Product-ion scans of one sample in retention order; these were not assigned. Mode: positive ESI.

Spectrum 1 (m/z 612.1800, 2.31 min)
strong (>30%): 357.069 356.067 355.078
medium (5-30%): 595.046 579.186 373.083
weak (<5%): 371.163 283.062 281.091 221.028

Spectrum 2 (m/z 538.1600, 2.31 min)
strong (>30%): 417.034 301.058 300.062 299.061 283.048 281.051 149.044
medium (5-30%): 346.973 282.051 167.055

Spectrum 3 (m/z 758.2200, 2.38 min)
strong (>30%): 415.035 359.027 355.068 299.061 281.050 221.083 149.044
medium (5-30%): 429.087 341.017 225.042

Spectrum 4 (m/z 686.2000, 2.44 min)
strong (>30%): 361.025 360.028 359.027 343.015 341.016 287.006 285.008 225.042 221.084 149.044

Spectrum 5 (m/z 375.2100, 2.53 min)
strong (>30%): 358.220 357.165
medium (5-30%): 359.036 340.215 317.253 294.215 276.886 255.166 141.018 123.134

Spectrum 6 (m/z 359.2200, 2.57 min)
strong (>30%): 342.249 341.224
medium (5-30%): 343.196 323.289 315.177 313.243 298.989 285.183 278.997 271.081

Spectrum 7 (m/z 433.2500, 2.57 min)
strong (>30%): 98.984
medium (5-30%): 210.949 208.952
weak (<5%): 322.916 320.919 212.945

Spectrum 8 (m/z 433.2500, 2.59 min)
strong (>30%): 322.910 320.932
medium (5-30%): 416.349 415.164 397.139 345.067 335.079 318.991 210.763 209.028

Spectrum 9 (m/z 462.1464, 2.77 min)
strong (>30%): 445.188 444.418 399.161
medium (5-30%): 443.366 427.210 417.354 416.290 402.349 381.192 169.044

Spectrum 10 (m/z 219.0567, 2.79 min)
strong (>30%): 201.105 177.167 173.135
medium (5-30%): 202.141 191.167 175.213 163.111 159.138 123.126 113.124

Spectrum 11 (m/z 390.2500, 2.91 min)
strong (>30%): 373.217
medium (5-30%): 382.217 372.305 355.202 345.291 327.251 313.253 260.183 185.127 169.118

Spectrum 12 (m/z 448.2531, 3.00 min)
strong (>30%): 431.251 430.368 413.273 318.214
medium (5-30%): 403.270 385.243 169.058 123.029 115.022 113.070

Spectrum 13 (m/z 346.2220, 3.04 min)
strong (>30%): 329.201
medium (5-30%): 328.287 311.286 301.328 295.211 283.145 269.191
weak (<5%): 216.161 113.053 108.027

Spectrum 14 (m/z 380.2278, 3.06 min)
strong (>30%): 363.230 362.227
medium (5-30%): 345.264 344.253 335.263 334.330 329.145 322.238 320.174 113.118

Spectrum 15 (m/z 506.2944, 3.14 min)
strong (>30%): 489.288 488.358 471.160 424.212 376.336
medium (5-30%): 448.377 446.283 439.287 418.194 123.124

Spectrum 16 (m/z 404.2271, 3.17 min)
strong (>30%): 128.953 113.059 97.064
medium (5-30%): 395.787 385.229 197.078 123.080 123.041 115.075 106.897

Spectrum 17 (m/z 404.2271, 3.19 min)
strong (>30%): 387.207 323.043 268.983 241.004
medium (5-30%): 395.371 391.005 386.373 322.132 309.016 227.012

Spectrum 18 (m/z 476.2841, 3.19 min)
strong (>30%): 133.085
medium (5-30%): 459.279 457.253 226.987 177.111 148.034 128.953
weak (<5%): 131.069 123.041 99.044

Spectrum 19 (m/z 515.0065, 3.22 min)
strong (>30%): 268.998 186.995 104.992

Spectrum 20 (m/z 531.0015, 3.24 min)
strong (>30%): 226.987
medium (5-30%): 376.815 268.997 186.994 144.984 137.057 128.952 123.041 106.911 104.992

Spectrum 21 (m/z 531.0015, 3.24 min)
strong (>30%): 487.064
medium (5-30%): 514.393 513.413 512.405 473.078 471.283 449.175 443.331 341.257 211.153

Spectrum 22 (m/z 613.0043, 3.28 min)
strong (>30%): 358.082 357.077 356.077 355.056
medium (5-30%): 596.267 580.231 553.301 373.079 283.072
weak (<5%): 425.298

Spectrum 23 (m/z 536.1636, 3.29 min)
strong (>30%): 415.035 299.061 281.050 149.044
medium (5-30%): 359.027 344.975 341.017 223.063 221.083 167.055

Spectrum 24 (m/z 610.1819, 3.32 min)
strong (>30%): 355.069
medium (5-30%): 418.994 415.035 400.983 299.061 285.009 281.050 239.094 221.083 149.044

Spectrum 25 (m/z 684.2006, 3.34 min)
strong (>30%): 429.087 359.027 355.068 341.017 221.083
medium (5-30%): 299.060 285.009 239.094 225.042 149.044

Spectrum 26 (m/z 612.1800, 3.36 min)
strong (>30%): 357.066 356.069 355.068
medium (5-30%): 301.058 299.060 287.005 285.008 239.094 221.083 149.044

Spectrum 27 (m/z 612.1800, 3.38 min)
strong (>30%): 357.070 356.083 355.053
medium (5-30%): 595.134 579.230 373.057
weak (<5%): 372.192 371.256 357.860 221.021

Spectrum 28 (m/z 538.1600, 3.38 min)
strong (>30%): 417.033 346.973 301.058 300.061 299.061 283.047 281.050 167.055 149.044
medium (5-30%): 151.041

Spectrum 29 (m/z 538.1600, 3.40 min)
strong (>30%): 521.201 505.195
medium (5-30%): 520.164 283.038 281.169
weak (<5%): 282.078

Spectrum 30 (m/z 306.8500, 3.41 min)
strong (>30%): 306.849 164.920
medium (5-30%): 249.997 224.880 180.160 145.829 107.885 106.897

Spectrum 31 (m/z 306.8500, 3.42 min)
strong (>30%): 290.197 289.315
medium (5-30%): 279.294 271.778 250.242 247.176 233.238 215.199 194.243 149.159

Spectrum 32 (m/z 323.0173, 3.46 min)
strong (>30%): 305.284
medium (5-30%): 304.118 269.319 262.781 251.165 211.145 208.817 207.058 176.177 95.113

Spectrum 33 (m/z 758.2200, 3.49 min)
strong (>30%): 415.035 359.027 355.068 299.061 281.050 221.083 149.044
medium (5-30%): 429.087 341.016 239.094

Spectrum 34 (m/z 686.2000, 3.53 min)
strong (>30%): 361.025 360.028 359.027 343.016 341.016 285.009 239.094 225.041 221.083 149.044

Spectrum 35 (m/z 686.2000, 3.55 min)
strong (>30%): 431.082 430.087 429.084
medium (5-30%): 669.210 668.101 357.126 356.161 355.090 342.986 340.962

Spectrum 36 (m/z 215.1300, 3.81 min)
strong (>30%): 197.064 156.128 155.049 138.135 97.012
medium (5-30%): 198.107 187.110 182.139 169.136 123.101

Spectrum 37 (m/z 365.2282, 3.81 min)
strong (>30%): 347.216 347.181 195.098 183.096 170.049 151.071 123.080

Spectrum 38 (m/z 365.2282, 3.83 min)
strong (>30%): 347.237
medium (5-30%): 348.331 333.152 329.327 321.157 319.296 307.260 305.218 293.110 235.216

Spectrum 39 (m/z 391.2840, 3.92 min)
strong (>30%): 279.203 149.027 113.115
medium (5-30%): 374.267 373.373 261.139 167.066 71.105
weak (<5%): 333.322 259.765

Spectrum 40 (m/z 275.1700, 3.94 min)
strong (>30%): 258.198 257.166
medium (5-30%): 247.228 233.980 215.008 195.130 165.154 135.152
weak (<5%): 233.241 155.115

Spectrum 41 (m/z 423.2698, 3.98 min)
strong (>30%): 406.155 405.281 364.985
medium (5-30%): 415.368 387.114 379.174 363.308 333.196 293.113 251.217

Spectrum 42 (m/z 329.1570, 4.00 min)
strong (>30%): 255.123 253.104 197.075 183.056 137.030
medium (5-30%): 311.215 269.098 251.039 195.195 181.123

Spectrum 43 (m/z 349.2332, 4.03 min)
strong (>30%): 331.284
medium (5-30%): 340.903 332.222 303.335 289.077 251.245 247.264 233.203 149.116 99.095

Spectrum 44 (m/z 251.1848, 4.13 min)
strong (>30%): 233.099 175.107 117.046
medium (5-30%): 193.126 135.012 59.050
weak (<5%): 233.973 209.206 123.116 101.093

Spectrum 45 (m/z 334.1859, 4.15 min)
strong (>30%): 317.278 316.023
medium (5-30%): 257.175 171.108 169.146 166.969 157.134 114.982 101.042 97.072

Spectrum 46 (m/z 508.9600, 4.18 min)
strong (>30%): 491.053
medium (5-30%): 491.994 473.218 465.175 451.314 449.302 427.226 421.187 381.228 169.156

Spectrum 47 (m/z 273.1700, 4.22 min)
strong (>30%): 273.166 255.143
medium (5-30%): 256.202 245.130 237.191 227.193 213.144 197.150 195.102 163.178

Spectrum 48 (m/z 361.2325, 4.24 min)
strong (>30%): 345.168 344.236
medium (5-30%): 327.195 319.134 302.224 299.297 285.281 157.092 113.117 99.080

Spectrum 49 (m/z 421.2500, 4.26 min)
strong (>30%): 376.258
medium (5-30%): 304.272 178.999
weak (<5%): 141.933

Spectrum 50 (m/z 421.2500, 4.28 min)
strong (>30%): 403.209 376.330
medium (5-30%): 404.200 389.373 385.360 377.098 375.193 362.232 361.178 277.140

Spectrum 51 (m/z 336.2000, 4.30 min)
strong (>30%): 319.169 318.213 301.208
medium (5-30%): 277.141 276.320 274.143 261.231 251.174 243.185 141.126

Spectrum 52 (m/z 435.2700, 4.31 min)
strong (>30%): 98.984
medium (5-30%): 212.947 210.948 208.953
weak (<5%): 288.732 266.831 216.154 165.008 162.128

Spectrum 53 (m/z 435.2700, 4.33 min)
strong (>30%): 417.273 323.043
medium (5-30%): 418.373 391.300 377.338 375.402 347.228 325.009 321.128 211.030

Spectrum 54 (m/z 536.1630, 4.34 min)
strong (>30%): 415.035 299.061 281.050 149.044
medium (5-30%): 359.027 344.975 341.017 223.063 221.083 167.055

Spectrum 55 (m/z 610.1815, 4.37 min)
strong (>30%): 355.068
medium (5-30%): 418.994 415.035 400.983 299.061 285.008 281.050 239.094 221.083 149.044

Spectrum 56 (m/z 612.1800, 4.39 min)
strong (>30%): 357.066 356.069 355.068
medium (5-30%): 301.057 299.061 287.005 285.008 239.094 221.083 149.044

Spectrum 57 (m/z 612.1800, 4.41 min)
strong (>30%): 357.064 356.065 355.085
medium (5-30%): 595.215 579.148 373.173 221.136
weak (<5%): 594.415 283.153 281.100

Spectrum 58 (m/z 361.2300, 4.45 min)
strong (>30%): 344.173 343.146 325.148
medium (5-30%): 326.252 303.337 301.190 287.173 259.147 250.913 213.100

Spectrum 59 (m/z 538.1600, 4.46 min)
strong (>30%): 417.033 301.058 300.061 299.060 283.047 281.050 149.044
medium (5-30%): 346.973 167.055 151.041

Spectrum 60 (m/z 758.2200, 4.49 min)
strong (>30%): 429.087 415.035 359.027 355.068 299.061 281.050 221.083 149.044
medium (5-30%): 341.016 225.042

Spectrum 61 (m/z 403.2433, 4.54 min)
strong (>30%): 386.133 385.175 359.089 329.128 271.085 255.164 211.042 197.114
medium (5-30%): 343.192 195.150

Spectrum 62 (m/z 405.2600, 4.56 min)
strong (>30%): 388.304 387.409
medium (5-30%): 396.169 370.232 369.428 361.050 347.296 345.262 344.217 260.930

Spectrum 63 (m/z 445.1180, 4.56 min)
strong (>30%): 359.027 341.016 253.140 195.098 149.044
medium (5-30%): 371.204 313.161 225.041 181.083 167.055

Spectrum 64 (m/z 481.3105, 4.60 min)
strong (>30%): 463.295 423.321 421.180 405.273
medium (5-30%): 464.228 445.466 422.486 387.244 369.344 181.165

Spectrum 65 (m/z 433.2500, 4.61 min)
strong (>30%): 210.949 98.984
medium (5-30%): 208.952
weak (<5%): 363.023 212.947 123.042 106.892

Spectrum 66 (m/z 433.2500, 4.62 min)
strong (>30%): 416.269 415.229 322.929 320.931
medium (5-30%): 401.263 375.310 359.336 345.213 318.980 210.994

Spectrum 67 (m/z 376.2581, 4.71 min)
strong (>30%): 359.225
medium (5-30%): 360.317 342.328 341.308 319.319 317.156 302.288 294.210 261.105 247.205

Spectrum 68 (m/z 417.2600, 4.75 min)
strong (>30%): 400.226 399.288 329.230
medium (5-30%): 373.146 372.449 359.185 357.282 343.293 341.322 285.228

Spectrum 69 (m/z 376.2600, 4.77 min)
strong (>30%): 359.288 358.375 341.327 331.307
medium (5-30%): 313.376 302.297 299.295 293.296 265.227 157.114

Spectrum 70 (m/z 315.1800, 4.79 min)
strong (>30%): 239.124 163.072
medium (5-30%): 209.113 207.098 177.087

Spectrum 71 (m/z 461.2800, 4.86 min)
strong (>30%): 444.344 443.395 387.330 255.158
medium (5-30%): 417.084 403.279 401.269 313.319 269.257 195.180

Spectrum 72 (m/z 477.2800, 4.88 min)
strong (>30%): 460.315 459.209 403.168
medium (5-30%): 433.014 419.275 416.991 401.325 343.332 285.353 271.187

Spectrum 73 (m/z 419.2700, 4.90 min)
strong (>30%): 402.431 401.283 384.390 361.189 275.269 127.113
medium (5-30%): 387.187 375.244 359.320 293.234

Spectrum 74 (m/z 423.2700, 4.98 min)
strong (>30%): 405.258 365.177 363.179
medium (5-30%): 406.205 377.372 349.183 347.375 335.217 323.188 251.227

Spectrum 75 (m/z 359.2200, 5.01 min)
strong (>30%): 342.226 341.246
medium (5-30%): 327.282 315.260 313.369 285.130 271.245 251.139 197.213 123.086

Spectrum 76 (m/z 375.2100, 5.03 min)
strong (>30%): 358.219 357.263
medium (5-30%): 359.104 340.273 331.213 329.226 315.068 312.295 301.189 287.210

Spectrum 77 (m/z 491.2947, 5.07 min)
strong (>30%): 474.311 473.383 431.184 403.277
medium (5-30%): 456.366 433.321 427.181 415.249 361.354 345.224

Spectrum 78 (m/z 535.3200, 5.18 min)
strong (>30%): 519.206 517.494
medium (5-30%): 518.356 503.279 491.285 477.304 475.162 461.287 459.324 281.106

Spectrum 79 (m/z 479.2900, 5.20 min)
strong (>30%): 462.173 461.200 421.335 419.397
medium (5-30%): 444.268 443.231 433.301 391.341 376.296 349.154

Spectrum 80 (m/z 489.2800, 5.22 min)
strong (>30%): 472.365 471.322 401.166
medium (5-30%): 470.667 454.293 431.302 429.242 415.322 403.986 357.255

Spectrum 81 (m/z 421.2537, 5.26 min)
strong (>30%): 403.266 376.306
medium (5-30%): 404.110 363.301 361.204
weak (<5%): 393.224 386.288 385.278 359.052 333.358

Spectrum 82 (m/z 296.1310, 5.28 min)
strong (>30%): 281.161 279.173 278.204
medium (5-30%): 260.318 254.133 236.101 226.110 222.125 208.020 181.151

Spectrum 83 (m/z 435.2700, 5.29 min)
strong (>30%): 210.949 98.984
medium (5-30%): 376.257 375.186 212.944 208.951
weak (<5%): 267.968 181.183 165.185 99.043

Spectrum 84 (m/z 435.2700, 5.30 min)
strong (>30%): 417.261 377.325 322.881 321.055
medium (5-30%): 418.187 403.206 389.231 376.334 375.195 324.991

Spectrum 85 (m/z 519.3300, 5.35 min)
strong (>30%): 503.187 502.335 501.299 461.366 459.199 445.361 387.323
medium (5-30%): 484.357 443.330 327.313

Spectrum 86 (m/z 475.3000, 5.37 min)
strong (>30%): 458.388 457.341 415.219
medium (5-30%): 440.359 439.438 429.390 417.357 401.258 399.295 345.263

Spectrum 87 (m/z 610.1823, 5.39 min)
strong (>30%): 355.069
medium (5-30%): 418.994 415.035 400.983 299.061 285.009 281.050 239.094 221.083 149.044

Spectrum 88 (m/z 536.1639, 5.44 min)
strong (>30%): 416.035 300.061 299.061 282.051 281.050 149.044
medium (5-30%): 415.035 345.975 344.975 167.055

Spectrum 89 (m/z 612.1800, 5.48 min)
strong (>30%): 357.066 356.069 355.069 301.058 299.061 287.006 286.009 285.009 221.083 149.044

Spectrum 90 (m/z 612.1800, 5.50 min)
strong (>30%): 357.083 356.090 355.100
medium (5-30%): 595.252 579.070 373.203 221.096
weak (<5%): 594.434 281.014 223.077

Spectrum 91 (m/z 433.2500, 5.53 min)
strong (>30%): 98.984
medium (5-30%): 221.150 210.949 208.952 155.070
weak (<5%): 320.918 173.080

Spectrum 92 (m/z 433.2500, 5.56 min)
strong (>30%): 416.345 415.288 322.913 320.891
medium (5-30%): 389.233 375.341 373.190 318.956 210.948 208.998

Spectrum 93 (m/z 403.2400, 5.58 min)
strong (>30%): 386.297 385.236
medium (5-30%): 368.239 367.361 359.334 357.400 345.241 343.177 329.255 197.069

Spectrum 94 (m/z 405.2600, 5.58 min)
strong (>30%): 263.970 231.078 135.102 123.080 106.910 106.904 106.895

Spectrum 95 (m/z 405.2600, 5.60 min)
strong (>30%): 405.262 388.262 387.268
medium (5-30%): 370.219 369.263 361.242 360.292 349.259 347.204 345.190

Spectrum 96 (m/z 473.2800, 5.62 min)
strong (>30%): 456.245 455.172 438.318
medium (5-30%): 427.331 413.215 397.350 385.293 343.248 341.167 269.214

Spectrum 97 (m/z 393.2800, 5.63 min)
strong (>30%): 376.258
medium (5-30%): 334.212 333.165 305.171 155.010 123.081 121.064 102.128
weak (<5%): 279.160 99.044

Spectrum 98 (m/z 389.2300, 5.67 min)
strong (>30%): 372.346 371.273
medium (5-30%): 357.162 354.206 345.232 331.179 329.222 305.102 269.124 179.055

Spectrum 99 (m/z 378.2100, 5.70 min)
strong (>30%): 361.281 360.250 292.262 248.162
medium (5-30%): 343.261 115.108 113.083 111.121 99.052 97.061

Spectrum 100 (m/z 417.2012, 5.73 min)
strong (>30%): 400.259 399.264
medium (5-30%): 382.360 381.310 372.217 359.221 357.169 341.235 329.234 313.229

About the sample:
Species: Homo sapiens
Instrument: LTQ Orbitrap Velos
Preparation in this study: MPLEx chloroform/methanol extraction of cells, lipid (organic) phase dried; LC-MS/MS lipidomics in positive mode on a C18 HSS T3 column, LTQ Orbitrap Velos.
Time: 36 h
Treatment: icMERS-CoV infection
Method: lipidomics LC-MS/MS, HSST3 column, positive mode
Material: primary lung fibroblasts
Dataset: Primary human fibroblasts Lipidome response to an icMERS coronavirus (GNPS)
